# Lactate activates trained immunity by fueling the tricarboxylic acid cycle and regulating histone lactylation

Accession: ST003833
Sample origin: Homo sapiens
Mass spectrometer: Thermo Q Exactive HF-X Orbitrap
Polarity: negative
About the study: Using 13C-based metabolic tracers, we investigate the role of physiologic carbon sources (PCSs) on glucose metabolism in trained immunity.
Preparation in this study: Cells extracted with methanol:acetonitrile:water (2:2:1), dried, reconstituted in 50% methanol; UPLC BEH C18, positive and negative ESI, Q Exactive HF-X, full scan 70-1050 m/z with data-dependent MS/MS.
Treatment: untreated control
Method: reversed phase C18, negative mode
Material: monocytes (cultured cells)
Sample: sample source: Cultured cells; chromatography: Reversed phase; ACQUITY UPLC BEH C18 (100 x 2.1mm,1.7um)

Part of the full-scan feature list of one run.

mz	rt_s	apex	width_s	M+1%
653.5508	726	1.3e4	22	-
709.5220	726	1.3e4	11	58
756.5237	726	1.3e4	9	42
877.6682	726	1.2e4	47	-
680.5886	726	9.0e3	8	-
852.5459	726	7.3e3	25	52
829.5257	726	4.9e3	7	-
965.5614	726	4.8e3	6	-
871.5383	726	4.7e3	6	-
914.5579	726	3.5e3	6	-
970.5467	727	3.0e4	11	56
844.6140	727	2.9e4	15	54
784.5186	727	2.7e4	11	47
890.5598	727	2.5e4	13	66
886.5867	727	2.5e4	8	-
835.5363	727	2.3e4	10	-
782.5024	727	1.8e4	7	33
868.5387	727	1.7e4	9	49
862.5858	727	1.5e4	9	32
880.5754	727	1.5e4	12	-
850.5324	727	1.4e4	9	51
912.5586	727	1.1e4	7	-
743.4927	727	1.1e4	6	-
650.4437	727	7.4e3	5	-
733.5222	727	6.7e3	20	-
1000.5282	727	6.4e3	25	-
862.5227	727	6.2e3	7	-
961.6721	727	5.8e3	7	-
960.6697	727	5.7e3	9	-
870.4745	727	5.7e3	11	-
1038.5328	727	5.3e3	6	-
886.5320	727	5.1e3	10	-
793.5537	727	5.0e3	13	-
820.5928	727	4.9e3	16	-
954.5752	727	4.9e3	8	-
751.5533	727	4.4e3	34	-
913.6041	727	3.8e3	10	-
947.5125	728	2.4e4	7	53
844.5182	728	2.0e4	18	62
858.5551	728	1.9e4	15	35
695.4700	728	1.3e4	13	46
839.5127	728	1.2e4	15	-
792.5153	728	9.8e3	8	-
756.5028	728	7.9e3	9	-
860.5706	728	7.6e3	5	60
685.4867	728	7.5e3	10	-
990.4762	728	5.5e3	5	-
953.7354	728	4.2e3	7	-
758.5032	728	3.5e3	7	-
927.5415	730	2.9e4	8	50
787.5589	730	1.9e4	11	-
814.5274	730	9.4e3	4	-
744.5682	730	6.9e3	12	61
844.4724	730	6.4e3	6	-
805.5846	731	5.2e3	14	-
932.4397	731	4.9e3	9	-
933.4463	731	4.8e3	6	-
871.5613	731	4.1e3	19	-
653.4801	731	3.8e3	13	-
840.5834	732	2.6e4	17	56
787.4737	732	2.5e4	11	-
834.5107	732	1.8e4	17	47
752.4940	732	5.4e3	6	-
884.4796	732	5.2e3	7	-
895.5365	733	2.7e4	9	54
917.5449	733	2.5e4	9	-
876.0372	733	1.8e4	7	50
705.4334	733	1.5e4	6	-
786.4458	733	8.8e3	5	-
955.5595	733	8.2e3	11	-
875.4904	733	6.5e3	9	-
814.6005	733	5.5e3	20	-
893.5806	734	2.4e4	18	-
828.5601	734	2.2e4	11	68
812.5143	734	1.7e4	7	41
745.5527	734	1.2e4	19	-
953.5565	734	9.2e3	13	-
738.4771	734	7.7e3	6	-
821.5400	734	7.2e3	9	-
872.8092	734	5.6e3	7	-
647.4695	734	4.2e3	6	-
867.4734	735	8.5e3	14	-
1013.4794	735	7.3e3	6	-
881.7480	735	6.9e3	14	-
845.5400	735	4.0e3	11	-
745.4861	736	1.0e4	11	-
928.5952	736	6.4e3	9	-
958.5269	736	5.8e3	13	-
874.0973	736	5.6e3	8	-
709.5080	736	4.2e3	21	-
796.5196	738	2.1e4	15	74
792.5250	738	1.4e4	8	53
866.5364	738	1.3e4	13	71
875.6337	738	1.2e4	9	-
1020.4946	738	1.2e4	13	-
795.5076	739	1.6e4	9	-
932.5263	739	1.4e4	16	53
826.5299	739	1.3e4	9	73
769.5212	739	1.2e4	21	58
777.5138	739	1.1e4	10	-
